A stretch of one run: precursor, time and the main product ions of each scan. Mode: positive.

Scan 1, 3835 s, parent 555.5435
strong (>30%): 553.458 537.467 519.549 499.390 495.325 481.580 465.764 419.683 351.194 337.216
medium (5-30%): 538.430 536.483 437.351 245.163

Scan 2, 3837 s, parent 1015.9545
strong (>30%): 997.910 955.828 708.686 631.577 630.591 389.139
medium (5-30%): 980.104 956.891 941.621 851.979 733.525 707.935 428.298 402.334

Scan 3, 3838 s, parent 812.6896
strong (>30%): 650.756 632.664 631.793
medium (5-30%): 794.598 753.577 714.593 649.745 648.693 634.844 630.753 621.014 619.745
weak (<5%): 627.568 528.357

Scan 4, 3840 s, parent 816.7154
strong (>30%): 654.690 653.721
medium (5-30%): 798.727 675.647 652.725 631.627 183.958
weak (<5%): 773.509

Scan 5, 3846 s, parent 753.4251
strong (>30%): 736.312 379.417
medium (5-30%): 361.422 340.012

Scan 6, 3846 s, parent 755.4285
strong (>30%): 738.369 380.388 379.390 363.448
medium (5-30%): 737.237 719.854 712.577 697.774 696.890 695.382 614.751 573.794 396.455 340.014

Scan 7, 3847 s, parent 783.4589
strong (>30%): 184.073
medium (5-30%): 600.504 578.521 264.268 185.077 146.982
weak (<5%): 265.271

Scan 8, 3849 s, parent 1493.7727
strong (>30%): 274.969
medium (5-30%): 1298.303 753.421 623.498 597.486 337.270 311.257 256.956 133.101
weak (<5%): 1403.198 284.292 184.075 176.992 91.054

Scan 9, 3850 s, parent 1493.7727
strong (>30%): 897.458 871.469 623.629
medium (5-30%): 945.601 895.619 597.458
weak (<5%): 901.543 898.484 879.489 873.538 853.535

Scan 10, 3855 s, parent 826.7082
strong (>30%): 767.652 673.660
medium (5-30%): 809.100 783.680 771.565 768.764 763.919 670.902 664.932 646.749 542.364
weak (<5%): 797.080 643.786 564.696

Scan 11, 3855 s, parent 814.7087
strong (>30%): 673.515 184.073
medium (5-30%): 651.535 207.998 164.008 120.966
weak (<5%): 771.490 607.555 185.077

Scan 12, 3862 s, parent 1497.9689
strong (>30%): 900.579 899.597 898.520 897.535 875.700 874.626 873.522 872.444 600.635
medium (5-30%): 871.423 625.751 624.614 623.499 599.668

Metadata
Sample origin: Mus musculus
Acquired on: LTQ Orbitrap Velos
Study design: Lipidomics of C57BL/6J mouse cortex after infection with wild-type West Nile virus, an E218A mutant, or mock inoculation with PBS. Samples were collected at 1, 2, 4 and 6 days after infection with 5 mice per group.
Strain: C57BL/6J
Method: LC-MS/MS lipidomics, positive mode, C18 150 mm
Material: brain cortex
Extract: MPLEx chloroform/methanol, lipid phase
Treatment: wild-type West Nile virus
Time: 4 days
Project: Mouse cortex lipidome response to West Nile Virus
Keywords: omics, lipidomics, WNV
MassIVE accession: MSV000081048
